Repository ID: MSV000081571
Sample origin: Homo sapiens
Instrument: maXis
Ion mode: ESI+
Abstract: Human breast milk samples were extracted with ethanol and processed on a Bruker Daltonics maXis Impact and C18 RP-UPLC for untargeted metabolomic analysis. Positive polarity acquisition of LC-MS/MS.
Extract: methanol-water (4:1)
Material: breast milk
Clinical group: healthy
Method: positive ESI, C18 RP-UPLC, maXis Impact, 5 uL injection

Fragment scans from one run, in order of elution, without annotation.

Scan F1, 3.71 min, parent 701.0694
m/z = 169.133 183.148 200.102 201.088 211.142 218.113 226.117 233.128 325.191 354.174 414.240 453.247 549.343 677.397
norm. int. = 279 280 1000 771 686 387 567 468 257 757 257 346 263 343

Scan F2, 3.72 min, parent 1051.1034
m/z = 183.146 200.101 211.141 226.119 354.176 414.233 415.237 453.243 454.248 552.310 875.533 888.988 889.490 1051.101
norm. int. = 103 90 216 130 106 245 71 169 78 110 79 133 88 1000

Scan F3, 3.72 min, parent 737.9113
m/z = 169.097 198.120 199.107 200.101 226.119 226.155 227.103 268.164 340.188 367.232 480.316 600.275 692.367 692.699
norm. int. = 393 325 284 253 679 252 506 1000 306 626 354 246 348 277

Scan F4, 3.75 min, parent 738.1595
m/z = 115.086 166.049 169.097 169.130 198.123 200.104 226.120 227.103 268.165 339.242 340.188 367.233 480.317 566.326
norm. int. = 649 327 687 333 328 726 943 772 1000 400 539 541 557 361

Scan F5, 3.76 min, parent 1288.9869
m/z = 126.057 138.053 139.060 168.066 186.075 204.086 205.086 366.140 367.142 368.143 407.165 569.219 598.325 731.265
norm. int. = 79 415 59 500 251 367 41 1000 209 41 69 61 55 55

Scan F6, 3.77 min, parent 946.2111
m/z = 159.111 200.104 201.088 218.114 226.119 325.185 354.178 414.234 453.245 552.318 613.869 663.407 806.494 873.551
norm. int. = 276 347 307 510 782 317 876 1000 572 431 339 382 322 376

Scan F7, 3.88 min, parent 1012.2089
m/z = 110.072 197.128 243.107 280.164 372.150 426.232 485.237 523.294 729.411 735.407 735.911 763.409 764.410 782.899
norm. int. = 448 462 1000 497 671 535 519 368 533 502 471 595 369 505

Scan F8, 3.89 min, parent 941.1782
m/z = 169.096 183.077 197.126 200.101 226.117 268.166 339.237 367.235 467.260 480.317 481.324 566.331 679.411 874.810
norm. int. = 730 256 230 650 565 1000 206 764 375 573 220 423 450 271

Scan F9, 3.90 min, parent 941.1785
m/z = 169.096 197.129 200.104 226.117 240.169 268.166 269.166 339.243 367.233 368.194 467.260 480.314 566.332 679.418
norm. int. = 658 289 555 725 215 1000 197 265 708 197 277 336 246 376

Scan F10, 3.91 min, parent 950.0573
m/z = 226.117 233.128 261.123 262.125 354.175 376.186 377.190 552.309 663.399 712.936 713.433 762.472 762.966 950.054
norm. int. = 164 676 1000 178 328 986 216 204 199 186 197 319 178 642

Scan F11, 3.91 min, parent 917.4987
m/z = 226.118 323.171 345.176 346.186 351.202 379.201 436.252 438.236 439.233 478.271 608.367 624.367 911.477 917.496
norm. int. = 505 246 177 135 503 313 209 1000 292 182 162 133 154 321

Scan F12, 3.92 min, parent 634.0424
m/z = 116.070 169.131 226.119 226.155 228.134 233.129 243.143 261.126 325.186 325.224 354.177 425.250 453.244 552.320
norm. int. = 404 202 1000 263 162 697 220 225 232 141 752 149 393 225

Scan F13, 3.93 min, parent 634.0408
m/z = 116.073 198.124 226.117 233.126 234.130 243.142 257.122 261.127 325.183 354.175 430.272 453.245 552.316 599.872
norm. int. = 382 264 1000 673 245 214 213 299 217 561 204 469 257 212

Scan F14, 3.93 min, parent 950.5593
m/z = 233.128 261.124 262.125 354.180 376.186 453.244 475.252 552.315 663.401 712.938 762.470 762.972 763.478 950.563
norm. int. = 481 1000 253 257 881 226 267 214 288 259 464 254 279 644

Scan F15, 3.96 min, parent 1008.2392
m/z = 218.111 226.117 256.106 354.176 355.176 414.235 453.242 552.317 613.334 800.454 849.485 849.990 899.029 899.522
norm. int. = 291 508 328 676 464 1000 389 264 275 205 221 297 235 406

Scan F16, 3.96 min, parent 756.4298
m/z = 159.088 200.104 201.084 211.144 218.111 226.119 226.153 256.109 274.115 326.182 354.178 355.180 453.245 623.367
norm. int. = 297 279 293 223 208 1000 357 375 420 221 668 500 418 288

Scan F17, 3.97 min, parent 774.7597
m/z = 115.088 183.153 212.142 226.118 323.170 327.161 341.182 436.247 438.233 439.237 470.245 511.288 581.285 726.369
norm. int. = 132 184 139 928 355 141 169 163 1000 327 132 217 142 152

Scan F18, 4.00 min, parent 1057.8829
m/z = 110.068 183.145 211.140 226.081 243.108 244.107 252.109 372.149 415.258 485.234 598.314 919.781 1053.883 1057.879
norm. int. = 120 155 104 89 306 130 92 353 153 197 173 92 92 1000

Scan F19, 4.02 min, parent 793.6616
m/z = 110.071 132.075 183.149 205.117 226.083 243.109 252.109 296.089 298.184 338.102 355.125 356.221 372.151 519.268
norm. int. = 732 357 258 326 532 1000 320 211 215 250 233 294 524 186

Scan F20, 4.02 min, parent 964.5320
m/z = 183.149 197.129 205.118 215.139 243.134 280.166 356.217 426.232 448.234 572.334 661.855 710.884 729.400 862.474
norm. int. = 437 546 776 571 1000 576 521 744 390 734 416 428 513 756

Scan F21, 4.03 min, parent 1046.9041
m/z = 197.127 243.108 280.165 298.176 372.153 426.234 448.229 485.236 572.329 598.319 644.838 784.941 785.448 862.481
norm. int. = 363 801 384 418 1000 487 389 718 453 326 443 416 332 451

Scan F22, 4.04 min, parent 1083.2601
m/z = 228.133 315.204 356.192 426.233 485.239 572.331 572.835 598.325 711.402 757.917 784.945 785.441 839.445 862.483
norm. int. = 499 503 547 767 535 669 750 477 493 532 869 811 476 1000

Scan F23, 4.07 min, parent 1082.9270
m/z = 169.131 228.134 280.165 298.176 426.233 485.233 598.323 711.407 729.412 785.448 839.451 862.481 1052.573 1082.923
norm. int. = 517 543 667 765 819 666 1000 525 569 686 515 719 554 571

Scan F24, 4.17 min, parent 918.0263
m/z = 183.149 200.101 211.142 218.114 226.119 226.151 243.145 323.172 325.186 354.176 355.182 414.233 436.256 648.448
norm. int. = 408 410 665 372 848 308 390 414 300 827 298 1000 407 304

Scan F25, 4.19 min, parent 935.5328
m/z = 200.102 218.112 226.119 233.130 323.171 325.188 354.177 414.234 453.244 744.431 784.456 889.525 890.019 905.492
norm. int. = 289 444 734 305 743 325 1000 743 298 308 291 479 463 406

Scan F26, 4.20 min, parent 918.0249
m/z = 183.149 201.085 211.143 218.112 226.118 233.127 243.145 323.171 325.189 354.176 414.235 436.254 453.245 873.561
norm. int. = 444 317 439 255 927 408 304 344 277 1000 533 346 281 256

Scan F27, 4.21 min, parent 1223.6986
m/z = 183.146 211.143 218.113 323.171 408.269 414.235 436.254 437.257 533.315 565.309 888.979 1018.574 1186.366 1223.699
norm. int. = 327 326 104 226 90 357 331 85 79 82 117 91 91 1000

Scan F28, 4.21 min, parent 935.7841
m/z = 200.099 201.085 218.115 226.118 226.155 243.145 323.168 354.177 414.236 711.409 744.765 889.523 890.021 905.485
norm. int. = 299 375 320 980 466 479 467 1000 806 369 326 313 457 262

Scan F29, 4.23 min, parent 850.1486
m/z = 115.088 183.149 199.176 226.119 227.102 323.172 327.164 355.235 438.236 439.238 511.286 624.365 639.353 696.413
norm. int. = 176 170 161 622 302 518 250 213 1000 367 328 211 156 177

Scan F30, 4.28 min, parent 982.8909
m/z = 147.074 183.147 211.144 226.117 233.129 244.128 245.133 323.172 354.181 453.253 504.244 505.247 552.308 946.554
norm. int. = 87 61 92 97 63 1000 133 89 94 47 353 102 47 47

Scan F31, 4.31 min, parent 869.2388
m/z = 136.075 183.149 199.180 205.117 227.176 280.168 298.172 365.205 519.269 572.332 711.400 729.403 814.463 862.480
norm. int. = 471 312 906 428 1000 591 341 356 350 286 268 396 267 481

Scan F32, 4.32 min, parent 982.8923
m/z = 147.077 198.122 211.145 226.116 244.129 245.129 323.166 354.181 436.251 453.242 504.247 505.247 552.335 663.387
norm. int. = 67 55 51 67 1000 125 71 78 88 82 267 139 67 59

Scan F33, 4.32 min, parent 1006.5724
m/z = 138.053 204.087 227.110 233.138 244.129 245.131 308.195 323.170 354.179 366.135 426.261 504.249 505.245 1004.114
norm. int. = 243 245 137 96 1000 259 96 166 171 137 96 335 146 109

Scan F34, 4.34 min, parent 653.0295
m/z = 110.070 185.092 186.100 197.095 214.156 226.121 226.156 229.159 337.106 338.112 339.241 518.238 518.759 555.316
norm. int. = 202 82 107 73 188 145 110 130 1000 150 117 73 79 96

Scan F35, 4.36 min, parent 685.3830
m/z = 101.072 110.072 116.070 183.148 185.092 211.146 213.089 226.116 226.153 251.148 339.241 341.145 342.149 454.228
norm. int. = 272 767 794 315 292 312 250 459 321 323 250 1000 288 502

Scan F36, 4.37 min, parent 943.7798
m/z = 183.146 211.143 228.134 233.129 261.125 280.163 282.179 299.170 376.186 412.254 525.340 572.327 729.407 862.476
norm. int. = 329 500 686 558 501 484 320 1000 717 377 454 426 338 358

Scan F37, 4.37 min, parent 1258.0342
m/z = 138.056 228.133 299.171 384.260 412.259 426.267 525.339 638.420 784.947 862.481 933.504 1143.651 1144.655 1258.034
norm. int. = 170 766 1000 192 568 276 428 197 318 336 206 307 214 421

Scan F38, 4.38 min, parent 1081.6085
m/z = 186.078 197.126 252.108 280.167 282.178 390.231 425.747 426.237 482.289 482.794 538.833 572.326 572.839 862.481
norm. int. = 405 466 364 552 379 413 948 1000 597 392 583 739 414 655

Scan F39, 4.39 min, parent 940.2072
m/z = 183.148 211.144 226.120 233.129 234.130 243.145 261.123 262.122 279.135 354.177 376.187 377.187 436.257 453.244
norm. int. = 187 193 329 678 134 162 1000 190 222 342 875 139 202 243

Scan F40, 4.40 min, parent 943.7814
m/z = 183.148 211.144 226.119 233.128 234.137 261.123 262.129 279.133 323.172 354.176 376.186 377.189 436.257 453.246
norm. int. = 234 296 422 749 166 1000 222 211 162 355 866 331 159 209

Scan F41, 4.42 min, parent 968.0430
m/z = 136.075 169.132 197.127 211.147 226.116 230.111 280.166 282.180 298.176 325.185 426.234 522.796 567.288 603.344
norm. int. = 814 862 704 715 650 1000 881 650 628 750 817 946 645 772

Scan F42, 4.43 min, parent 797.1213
m/z = 183.149 211.141 226.117 227.121 327.167 339.210 345.177 346.176 436.253 437.258 461.288 671.427 780.417 784.513
norm. int. = 114 133 1000 142 120 90 792 130 388 101 121 113 138 125

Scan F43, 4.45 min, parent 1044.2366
m/z = 226.117 327.170 341.179 342.180 354.181 440.256 615.361 719.402 808.407 825.422 857.497 886.466 887.470 905.494
norm. int. = 1000 105 478 149 105 111 107 130 146 133 120 108 161 143

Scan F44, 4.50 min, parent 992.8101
m/z = 169.134 183.149 197.127 205.118 280.165 298.176 325.187 396.222 426.234 572.329 603.344 721.460 729.405 862.478
norm. int. = 874 605 999 761 1000 721 616 633 707 747 609 593 702 876

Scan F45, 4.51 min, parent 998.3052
m/z = 136.075 169.133 183.149 197.128 298.175 325.186 396.220 424.253 495.290 509.309 603.343 608.378 721.462 998.303
norm. int. = 510 841 485 882 452 567 441 503 546 491 410 579 461 1000

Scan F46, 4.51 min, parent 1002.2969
m/z = 169.136 183.147 197.128 211.142 325.184 396.229 495.291 509.307 572.828 608.379 998.307 998.552 999.065 1002.297
norm. int. = 675 356 1000 412 739 729 567 360 365 297 381 293 374 602

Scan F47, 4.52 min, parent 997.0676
m/z = 136.075 169.133 183.148 197.128 211.143 280.165 325.190 396.223 495.290 509.310 608.376 721.458 729.397 862.478
norm. int. = 540 821 605 1000 577 557 666 593 589 567 541 636 543 670

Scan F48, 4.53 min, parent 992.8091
m/z = 169.132 183.148 197.128 205.117 230.113 280.164 298.173 325.188 426.235 448.230 572.330 721.462 729.401 862.478
norm. int. = 851 562 831 732 536 1000 559 761 820 694 671 643 631 733

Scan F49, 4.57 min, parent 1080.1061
m/z = 197.126 205.118 211.142 226.117 298.174 354.176 355.179 426.235 453.246 572.328 572.830 729.402 862.474 899.023
norm. int. = 692 717 542 774 500 939 1000 740 566 842 542 500 760 551

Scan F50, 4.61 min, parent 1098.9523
m/z = 169.132 205.119 226.119 298.177 300.170 354.176 369.192 387.203 426.237 453.247 468.258 552.314 572.325 862.480
norm. int. = 661 568 899 506 722 990 748 687 536 761 1000 539 628 574

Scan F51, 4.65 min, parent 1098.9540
m/z = 183.147 197.127 205.116 226.119 298.179 300.170 354.177 369.195 426.235 453.244 468.259 552.312 572.329 862.475
norm. int. = 411 352 352 1000 339 920 739 449 452 482 407 522 404 577

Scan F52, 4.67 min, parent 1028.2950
m/z = 169.133 205.118 226.118 280.165 323.170 354.176 453.245 572.328 862.475 873.549 889.520 890.019 890.525 905.486
norm. int. = 295 285 878 313 450 1000 284 283 341 359 627 648 364 327

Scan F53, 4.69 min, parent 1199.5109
m/z = 157.133 169.132 282.180 323.170 354.175 426.233 453.244 572.327 572.831 784.940 785.443 862.471 1143.648 1144.655
norm. int. = 392 535 407 561 462 390 380 521 420 482 418 428 1000 591

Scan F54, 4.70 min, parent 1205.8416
m/z = 157.132 185.131 205.117 226.117 226.154 282.180 323.171 354.180 507.297 552.317 572.323 784.955 862.479 1143.644
norm. int. = 287 290 246 1000 444 254 917 474 230 260 255 259 256 536

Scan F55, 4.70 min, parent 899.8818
m/z = 115.088 159.090 183.147 185.128 211.143 226.118 226.155 230.112 280.164 323.168 354.176 648.440 889.516 890.024
norm. int. = 311 303 660 386 417 1000 514 322 356 373 622 300 471 314

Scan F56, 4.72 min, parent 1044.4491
m/z = 183.148 185.128 211.144 226.119 280.168 298.213 323.173 354.177 426.234 448.229 453.245 729.401 873.556 890.021
norm. int. = 334 467 303 1000 297 312 495 880 320 377 316 277 308 325

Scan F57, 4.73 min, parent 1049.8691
m/z = 183.147 185.128 205.119 211.145 226.118 226.152 280.163 298.213 323.171 354.177 453.250 862.472 889.519 890.023
norm. int. = 482 569 301 344 768 419 314 344 450 1000 332 373 426 555

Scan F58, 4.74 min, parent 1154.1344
m/z = 183.150 211.144 226.119 268.165 282.184 367.233 410.239 439.256 480.317 566.329 1016.551 1017.549 1071.558 1072.057
norm. int. = 671 679 1000 889 726 969 997 709 611 544 560 553 878 851

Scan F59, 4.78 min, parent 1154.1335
m/z = 169.097 183.149 211.145 226.119 268.163 282.182 326.172 367.234 410.237 439.253 480.315 566.333 1071.562 1072.064
norm. int. = 508 429 627 469 443 524 491 690 1000 432 588 478 623 768

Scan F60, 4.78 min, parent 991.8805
m/z = 183.146 198.123 211.142 226.120 323.177 327.166 345.176 346.177 436.252 452.282 470.245 555.309 598.300 780.417
norm. int. = 259 115 142 678 97 109 1000 176 394 105 115 132 108 99

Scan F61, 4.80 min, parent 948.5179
m/z = 183.149 185.092 211.143 226.119 268.128 269.132 286.139 326.208 339.200 371.229 381.211 399.222 507.225 948.512
norm. int. = 291 346 431 243 1000 201 833 265 213 308 833 654 397 332

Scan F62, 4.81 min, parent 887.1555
m/z = 183.147 187.143 211.145 215.133 217.132 245.128 246.128 326.205 507.222 508.227 777.087 815.437 815.776 816.113
norm. int. = 209 1000 420 234 364 451 245 208 295 215 228 273 380 238

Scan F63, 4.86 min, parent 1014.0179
m/z = 101.071 169.132 183.148 198.125 211.144 226.118 323.171 354.177 355.234 436.256 511.284 598.307 624.375 952.536
norm. int. = 202 183 322 228 250 1000 438 340 319 343 267 209 293 202

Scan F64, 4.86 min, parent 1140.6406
m/z = 183.149 226.119 280.166 309.156 323.170 327.165 354.177 436.255 511.294 565.368 624.370 862.473 1051.597 1052.596
norm. int. = 547 1000 299 290 519 389 346 498 437 321 658 287 598 348

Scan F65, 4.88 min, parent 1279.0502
m/z = 211.143 226.117 268.166 367.233 410.240 411.251 439.252 453.244 480.318 922.522 1016.538 1017.537 1167.601 1168.618
norm. int. = 302 243 628 763 1000 235 396 263 277 240 622 263 289 343

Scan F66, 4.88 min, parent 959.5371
m/z = 183.149 211.144 226.117 268.166 282.183 326.168 340.162 410.240 439.256 453.242 584.304 677.402 682.369 776.464
norm. int. = 695 892 1000 519 407 402 538 703 507 498 658 466 392 402

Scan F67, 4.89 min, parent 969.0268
m/z = 183.148 184.149 198.122 201.121 211.141 226.119 229.118 244.165 326.170 411.255 439.259 584.305 584.808 942.494
norm. int. = 1000 217 227 343 522 411 873 593 259 227 260 413 318 306

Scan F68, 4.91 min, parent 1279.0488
m/z = 183.148 211.142 226.116 268.165 282.182 326.174 367.231 410.238 480.321 584.301 1016.546 1017.543 1167.607 1168.606
norm. int. = 382 485 496 757 373 241 616 1000 472 292 406 275 290 268

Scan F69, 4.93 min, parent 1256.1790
m/z = 211.143 226.118 268.164 282.184 340.161 367.233 410.240 453.245 480.320 566.323 846.437 938.484 938.986 1071.557
norm. int. = 371 438 444 298 827 390 1000 399 564 440 336 332 431 366

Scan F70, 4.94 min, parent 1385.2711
m/z = 183.146 198.124 226.118 323.174 327.163 345.178 346.178 436.259 437.260 555.309 624.368 780.428 781.424 1385.279
norm. int. = 109 127 382 140 195 1000 167 482 110 180 153 316 157 225

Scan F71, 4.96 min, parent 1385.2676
m/z = 198.124 226.117 226.157 323.172 327.178 345.177 346.174 415.241 436.256 470.235 555.335 780.426 804.977 1385.278
norm. int. = 151 653 142 200 157 1000 129 149 373 141 135 417 131 171

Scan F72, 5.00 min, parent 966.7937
m/z = 171.150 183.149 197.129 198.123 199.145 211.143 226.119 226.153 323.169 354.176 436.256 511.290 598.296 624.371
norm. int. = 240 379 263 349 261 467 1000 293 291 214 292 244 210 308

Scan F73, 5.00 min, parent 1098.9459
m/z = 110.071 183.147 198.122 199.146 211.143 226.119 268.131 286.140 323.170 327.172 354.178 371.228 381.211 399.222
norm. int. = 359 616 281 527 619 1000 465 635 293 259 277 253 635 401

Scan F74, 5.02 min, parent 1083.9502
m/z = 183.149 211.142 226.119 227.101 282.181 358.199 359.207 367.234 410.237 422.239 453.246 583.309 584.309 1016.535
norm. int. = 397 230 596 271 181 1000 179 271 206 214 227 612 183 186

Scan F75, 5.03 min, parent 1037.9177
m/z = 110.070 138.053 181.096 183.149 198.121 211.145 226.118 226.150 227.120 245.132 354.175 436.255 511.285 729.411
norm. int. = 249 153 188 433 176 391 1000 168 229 172 196 256 152 162

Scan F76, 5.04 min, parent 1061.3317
m/z = 169.096 183.148 198.123 211.143 226.117 323.172 340.162 345.175 410.244 436.253 453.245 480.315 584.309 679.416
norm. int. = 178 375 168 548 1000 199 305 215 173 364 169 203 177 198

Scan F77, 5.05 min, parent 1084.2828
m/z = 115.087 183.148 198.123 211.141 226.119 227.105 268.163 323.170 358.193 366.140 422.240 436.255 578.303 946.552
norm. int. = 590 720 387 325 1000 449 305 302 902 299 275 361 314 258

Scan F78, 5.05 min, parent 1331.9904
m/z = 169.131 226.117 227.118 230.115 323.171 327.163 328.154 345.176 346.184 436.254 555.310 697.362 780.422 781.432
norm. int. = 76 471 73 78 73 76 75 1000 196 302 272 74 376 185

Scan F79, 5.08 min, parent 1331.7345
m/z = 183.147 197.130 198.126 211.142 226.118 227.117 339.208 340.184 345.175 410.245 436.259 555.316 780.422 781.420
norm. int. = 198 134 133 178 935 139 121 147 1000 178 462 280 304 124

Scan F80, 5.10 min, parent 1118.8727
m/z = 129.103 183.148 197.125 211.142 226.118 226.151 323.174 327.168 339.201 345.179 436.259 598.292 624.376 739.470
norm. int. = 369 449 184 540 1000 182 210 251 251 359 414 236 254 207

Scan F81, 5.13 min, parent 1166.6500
m/z = 183.149 197.129 211.142 226.120 327.169 354.175 388.166 436.254 511.291 598.300 624.377 640.377 697.370 1016.078
norm. int. = 685 191 429 1000 201 272 219 573 229 259 254 270 239 212

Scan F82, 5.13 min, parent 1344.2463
m/z = 211.143 226.120 227.110 323.170 341.182 381.213 408.264 438.232 439.239 511.291 551.317 624.366 776.462 1059.623
norm. int. = 136 226 80 207 75 123 105 1000 249 107 93 95 90 96

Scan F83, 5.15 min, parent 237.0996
m/z = 82.979 112.993 136.110 150.122 155.040 155.970 159.988 178.116 183.066 201.079 215.030 219.091 220.093 237.100
norm. int. = 31 31 35 30 23 27 30 27 82 66 33 139 58 1000

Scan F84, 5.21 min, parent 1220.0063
m/z = 183.153 211.143 226.119 282.182 358.197 359.200 410.241 422.232 453.242 566.329 583.306 584.324 846.438 938.479
norm. int. = 363 389 534 255 1000 276 387 243 242 318 729 265 259 254

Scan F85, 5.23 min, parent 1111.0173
m/z = 169.096 183.149 198.123 207.112 211.143 226.118 268.163 323.173 354.176 367.233 410.241 436.252 453.243 624.368
norm. int. = 172 434 251 171 507 1000 295 224 227 202 302 283 204 190

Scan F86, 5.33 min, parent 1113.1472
m/z = 169.132 183.148 198.123 211.143 226.118 233.128 268.167 282.182 323.170 354.179 367.235 436.257 453.244 624.367
norm. int. = 241 547 273 381 1000 219 246 212 259 254 261 452 220 213

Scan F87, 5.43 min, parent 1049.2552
m/z = 183.149 198.122 205.118 211.142 226.119 268.167 282.178 323.167 354.176 367.233 436.259 453.248 511.286 566.339
norm. int. = 438 261 202 432 1000 212 148 207 182 161 240 164 169 147

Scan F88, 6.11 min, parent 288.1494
m/z = 142.938 149.013 211.103 215.029 225.127 229.111 231.132 243.063 247.119 248.122 265.133 265.200 266.142 283.145
norm. int. = 70 68 175 80 67 289 73 71 615 62 1000 87 86 143

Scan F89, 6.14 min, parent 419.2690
m/z = 109.033 211.101 229.113 247.122 248.128 265.132 266.133 267.130 283.133 304.108 343.090 357.249 383.042 419.268
norm. int. = 52 158 83 399 72 1000 134 51 121 52 45 48 54 81

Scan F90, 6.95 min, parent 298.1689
m/z = 123.077 145.105 147.122 170.951 179.063 183.040 197.009 239.128 257.141 275.154 277.176 279.138 293.161 294.167
norm. int. = 78 85 106 78 93 91 75 221 387 1000 96 114 513 94

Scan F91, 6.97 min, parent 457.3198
m/z = 84.960 223.158 239.128 240.141 257.141 258.152 275.152 276.157 277.161 293.163 294.168 311.171 312.175 373.224
norm. int. = 23 21 92 21 183 30 1000 96 40 380 51 26 25 13
